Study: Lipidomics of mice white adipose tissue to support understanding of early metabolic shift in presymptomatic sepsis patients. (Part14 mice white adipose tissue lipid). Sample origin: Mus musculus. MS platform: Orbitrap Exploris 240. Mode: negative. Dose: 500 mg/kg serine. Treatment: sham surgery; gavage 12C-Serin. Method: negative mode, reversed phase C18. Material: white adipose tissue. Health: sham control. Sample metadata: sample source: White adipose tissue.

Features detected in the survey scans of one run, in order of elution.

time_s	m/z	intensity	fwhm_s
342	221.842	2.9e5	22
342	1043.021	2.9e5	7
343	1066.025	5.5e5	6
343	983.051	4.2e5	6
343	1055.128	4.0e5	6
343	822.117	2.9e5	6
344	1015.084	2.7e5	6
345	210.950	3.4e5	31
346	869.004	1.2e6	6
346	859.066	3.6e5	6
347	789.144	3.1e6	6
347	848.040	2.7e6	6
347	894.085	1.3e6	20
347	829.980	1.2e6	6
347	893.088	1.1e6	6
347	882.060	1.0e6	11
347	871.999	8.4e5	6
347	898.026	2.8e5	6
347	857.132	1.4e6	6
347	779.116	1.2e6	5
347	827.982	9.1e5	6
347	937.999	8.5e5	6
347	919.075	5.4e5	6
347	801.119	4.6e5	6
347	860.065	3.4e5	6
347	793.134	3.3e5	5
348	817.158	2.4e6	6
348	884.054	1.3e6	28
348	747.117	1.3e6	5
348	727.108	1.1e6	5
348	858.069	8.9e5	6
348	929.968	7.0e5	6
348	853.135	6.6e5	5
348	854.136	6.5e5	4
348	979.129	6.2e5	6
348	927.969	5.4e5	6
348	880.154	5.1e5	5
348	862.100	5.0e5	6
349	944.020	1.2e6	5
349	952.051	1.1e6	5
349	655.067	8.5e5	5
349	942.023	8.4e5	5
349	855.132	6.4e5	5
349	988.028	5.9e5	5
349	948.023	5.4e5	5
349	979.997	5.3e5	5
349	962.080	4.6e5	7
349	922.077	3.8e5	5
349	977.999	3.5e5	6
351	1026.059	3.8e5	7
351	1044.097	3.3e5	7
351	965.080	3.0e5	9
351	1057.994	3.0e5	7
352	1038.078	3.1e6	7
352	965.156	5.7e5	5
352	1027.058	4.3e5	6
352	1066.026	4.1e5	7
352	1016.024	3.6e5	7
353	956.152	2.8e6	7
353	876.147	1.2e6	7
353	952.140	4.4e5	7
353	731.064	4.2e5	6
353	1051.056	3.4e5	6
353	1064.027	3.3e5	7
353	849.111	2.0e6	7
353	821.114	7.0e5	6
353	983.051	5.7e5	6
353	1055.995	4.0e5	8
353	1055.127	3.9e5	6
353	595.101	3.2e5	7
354	1043.018	3.9e5	7
355	788.073	2.6e6	5
355	782.040	1.5e6	6
355	798.102	8.7e5	5
355	1351.249	3.9e5	5
355	770.013	1.2e6	6
355	741.154	3.0e5	6
355	1350.247	2.8e5	5
356	768.016	9.7e5	6
357	894.085	9.3e5	9
357	893.088	7.5e5	7
357	927.968	2.9e5	5
357	937.996	3.1e5	5
358	939.161	2.8e6	7
359	903.114	4.7e5	11
360	905.977	9.0e5	7
360	903.980	6.2e5	7
360	833.034	5.2e5	6
360	653.088	4.9e5	6
360	905.112	4.7e5	8
360	816.141	4.6e5	7
360	654.088	4.5e5	5
360	832.112	4.5e5	6
360	914.008	3.3e5	7
361	888.061	3.1e6	7
361	671.099	1.5e6	6
361	802.122	6.2e5	8
361	892.012	5.8e5	7
361	928.016	3.4e5	6
361	908.976	3.4e5	7
361	744.051	3.0e5	6
361	893.008	7.5e5	7
361	811.128	6.9e5	6
361	904.113	4.1e5	10
361	826.063	3.9e5	6
361	828.154	2.8e5	6
362	866.008	7.3e5	7
362	876.040	6.6e5	7
362	815.141	6.4e5	7
362	249.978	3.9e5	75
362	835.032	3.6e5	6
362	873.098	3.0e5	5
362	873.997	1.7e6	7
362	891.009	8.0e5	6
362	831.112	5.8e5	8
362	907.975	5.5e5	7
362	833.110	5.1e5	6
362	834.036	3.5e5	6
362	916.009	3.3e5	8
362	930.014	3.0e5	6
363	1079.984	5.4e5	5
363	800.544	3.5e5	8
364	824.068	2.9e5	8
364	1090.015	5.3e5	5
364	1088.015	4.8e5	5
364	1069.096	3.1e5	5
364	1077.986	2.8e5	5
365	844.013	1.1e6	3
365	1081.982	2.8e5	4
366	864.070	2.6e6	3
366	846.011	1.4e6	3
366	817.151	6.7e5	3
366	881.119	3.2e5	2
366	746.169	2.8e6	3
366	874.099	1.2e6	3
368	773.205	1.8e6	5
368	639.127	1.2e6	7
368	683.172	3.0e6	5
368	684.172	2.2e6	5
368	713.145	1.4e6	5
368	567.088	8.2e5	5
368	325.184	6.1e5	5
368	447.064	5.0e5	4
368	667.140	4.4e5	4
369	685.172	1.6e6	5
369	670.121	5.2e5	3
369	288.936	4.3e5	5
370	992.049	7.8e5	14
370	656.160	9.8e5	8
370	946.203	7.7e5	7
371	902.216	1.6e6	8
371	243.053	1.4e6	6
371	203.074	1.4e6	7
371	873.180	1.3e6	8
371	913.192	1.1e6	7
371	1016.086	1.0e6	7
371	979.135	8.4e5	12
371	219.557	7.8e5	7
371	227.494	7.3e5	6
372	994.047	1.5e6	12
372	880.102	1.1e6	5
372	317.072	1.0e6	7
372	932.134	9.9e5	9
372	581.140	8.4e5	4
372	219.807	7.8e5	6
372	440.888	4.0e5	29
372	879.326	2.3e6	6
372	299.044	1.7e6	6
372	655.158	1.3e6	7
372	993.052	9.0e5	8
372	219.308	8.3e5	6
372	952.174	7.5e5	14
372	311.168	6.1e5	18
373	895.206	3.1e6	9
373	201.071	9.1e5	9
373	998.043	6.7e5	9
373	219.301	6.1e5	7
374	931.135	1.3e6	10
374	961.072	2.0e6	15
374	804.195	1.1e6	16
374	242.061	7.0e5	8
374	945.203	6.4e5	5
374	792.143	6.0e5	3
375	979.077	3.9e5	4
375	863.162	1.6e6	5
376	951.178	1.8e6	12
376	803.196	1.5e6	16
376	1018.087	4.0e5	3
377	976.134	2.7e6	14
377	805.196	8.9e5	24
377	980.134	4.4e5	3
378	642.125	4.8e5	6
378	667.141	4.6e5	8
380	730.093	2.1e6	6
380	417.071	1.3e6	4
380	750.165	1.0e6	8
380	1420.262	9.5e5	5
380	732.091	6.3e5	5
380	751.158	6.0e5	7
380	567.088	5.1e5	7
381	803.145	4.8e5	7
381	639.127	2.9e6	6
381	755.175	1.4e6	8
381	773.068	6.0e5	6
381	227.491	5.7e5	10
381	813.135	4.5e5	6
382	689.167	1.1e6	6
382	831.094	8.2e5	7
382	767.097	6.2e5	3
382	389.076	5.1e5	8
382	824.063	4.1e5	6
383	828.094	2.8e6	8
383	724.146	2.3e6	9
383	804.104	1.9e6	7
383	813.032	1.8e6	7
383	655.068	6.2e5	5
383	831.044	5.3e5	4
383	870.046	4.5e5	6
383	1032.047	4.3e5	7
383	657.066	4.0e5	3
383	783.097	3.9e5	5
383	745.116	3.4e5	4
383	868.049	3.3e5	5
383	749.165	1.7e6	9
383	1030.048	8.7e5	8
383	806.044	4.3e5	5
383	768.188	4.1e5	9
384	897.153	1.8e6	7
384	850.114	5.9e5	6
384	932.140	5.2e5	8
384	807.101	4.5e5	5
385	936.125	6.4e5	8
385	929.131	6.1e5	6
385	854.135	5.1e5	8
385	826.559	1.2e6	10
385	967.173	7.0e5	14
385	1020.019	6.3e5	8
385	855.132	5.9e5	10
385	853.134	5.4e5	9
385	880.155	5.0e5	8
385	1031.046	4.9e5	7
385	957.147	2.7e5	6
386	943.022	8.6e5	10
386	1028.049	8.2e5	8
386	1009.132	6.1e5	6
386	713.146	5.7e5	7
386	1038.079	2.9e5	7
386	288.936	2.7e5	9
386	948.017	2.7e5	7
387	935.125	7.6e5	10
387	869.184	7.5e5	7
387	878.128	7.1e5	14
387	1007.148	5.5e5	8
387	871.184	3.0e5	6
387	206.973	1.1e6	8
387	971.100	5.6e5	8
387	1104.068	5.2e5	5
387	1094.037	3.9e5	8
388	952.051	2.1e6	10
388	962.076	1.5e6	11
388	979.133	4.8e5	11
388	1102.068	4.6e5	5
388	894.085	3.7e5	7
388	235.926	3.5e5	8
388	219.845	3.3e5	5
388	1093.041	3.0e5	5
388	712.492	9.4e5	7
388	778.044	6.0e5	4
388	788.073	5.4e5	4
388	892.085	4.6e5	7
388	873.160	3.1e5	7
388	992.051	3.1e5	8
388	882.057	2.8e5	7
389	944.020	1.5e6	10
389	933.126	1.4e6	10
389	942.022	1.1e6	12
389	769.148	6.7e5	3
389	884.054	4.0e5	9
392	841.072	8.9e5	10
392	843.148	6.6e5	5
392	827.101	5.8e5	3
392	757.172	1.0e6	12
392	941.161	6.6e5	6
392	868.048	6.1e5	5
392	754.176	5.8e5	3
393	1420.264	1.6e6	9
393	816.071	1.3e6	12
393	725.145	9.5e5	10
393	833.042	9.0e5	10
393	750.164	8.0e5	5
393	869.048	8.0e5	10
394	752.159	1.5e6	8
394	201.071	1.3e6	6
394	817.073	1.1e6	12
394	826.101	8.8e5	12
394	897.083	7.3e5	5
394	729.220	6.5e5	6
394	753.155	1.2e6	7
394	767.131	9.0e5	7
394	771.145	8.4e5	12
394	768.134	7.3e5	6
395	611.131	2.8e6	6
395	203.074	1.5e6	7
395	878.076	1.0e6	12
395	227.493	8.1e5	7
395	842.071	7.2e5	5
395	461.115	6.1e5	10
395	896.084	6.0e5	11
396	567.089	2.8e6	7
396	751.159	2.2e6	8
396	776.067	7.1e5	12
396	777.064	6.4e5	10
396	1421.264	2.1e6	7
396	831.043	1.1e6	8
397	600.117	1.9e6	7
397	773.144	1.0e6	7
397	806.040	9.5e5	10
397	843.069	9.4e5	8
397	870.045	6.7e5	12
398	783.100	9.3e5	9
398	1022.017	6.0e5	5
398	879.076	5.8e5	12
398	821.114	4.7e5	6
398	756.174	1.8e6	12
398	749.167	1.7e6	12
398	758.171	8.3e5	8
398	781.068	6.4e5	3
398	897.089	3.7e5	5
399	740.546	2.6e6	6
399	755.174	2.3e6	12
399	773.068	2.0e6	12
399	842.147	1.1e6	12
399	875.144	7.5e5	6
400	849.111	1.2e6	6
400	824.060	9.6e5	12
400	1020.019	8.0e5	5
400	1019.020	6.3e5	3
400	868.047	5.9e5	5
400	241.056	3.5e5	12
400	866.161	3.5e5	3
400	655.159	2.8e5	19
401	807.103	6.9e5	6
401	827.101	6.4e5	5
401	1067.116	2.8e5	5
402	1069.115	2.9e5	5
403	953.122	1.4e6	7
403	745.138	3.4e5	9
403	968.174	9.7e5	6
403	240.059	4.2e5	17
403	371.066	3.4e5	10
404	877.126	1.3e6	7
404	967.174	9.5e5	7
404	546.189	8.8e5	6
404	976.132	5.8e5	14
404	977.132	5.8e5	12
404	1081.154	3.7e5	7
404	1080.144	3.0e5	7
405	1070.114	7.0e5	6
405	869.184	2.9e5	16
405	224.027	2.8e5	16
405	1051.189	2.8e5	5
405	1095.218	2.8e5	4
405	966.104	1.1e6	30
405	970.100	4.9e5	29
405	314.078	4.6e5	15
405	950.176	4.5e5	30
407	727.108	2.1e6	7
408	929.132	1.2e6	14
408	948.179	9.1e5	30
408	855.132	3.6e5	7
408	853.135	3.5e5	7
408	854.136	3.0e5	7
409	952.051	2.6e6	7
409	933.127	1.9e6	8
409	962.079	1.4e6	7
409	942.023	1.4e6	6
410	944.020	1.8e6	6
410	969.101	7.2e5	30
411	747.566	1.2e6	8
411	960.070	7.2e5	29
412	738.507	8.0e5	7
413	850.560	3.6e5	9
413	892.085	2.9e5	22
413	956.150	9.7e5	13
415	1007.148	2.2e6	20
415	961.070	4.3e5	30
415	1016.036	3.9e5	18
415	984.046	3.0e5	8
415	1018.021	2.4e6	12
415	1038.078	1.3e6	11
419	207.837	4.1e5	28
420	221.842	3.9e5	29
422	967.173	5.6e5	20
422	1092.039	4.7e5	12
422	1102.068	8.1e5	11
422	1026.068	6.2e5	17
422	1083.145	4.4e5	12
423	206.973	1.9e6	30
423	1104.066	9.5e5	10
423	1094.037	6.3e5	11
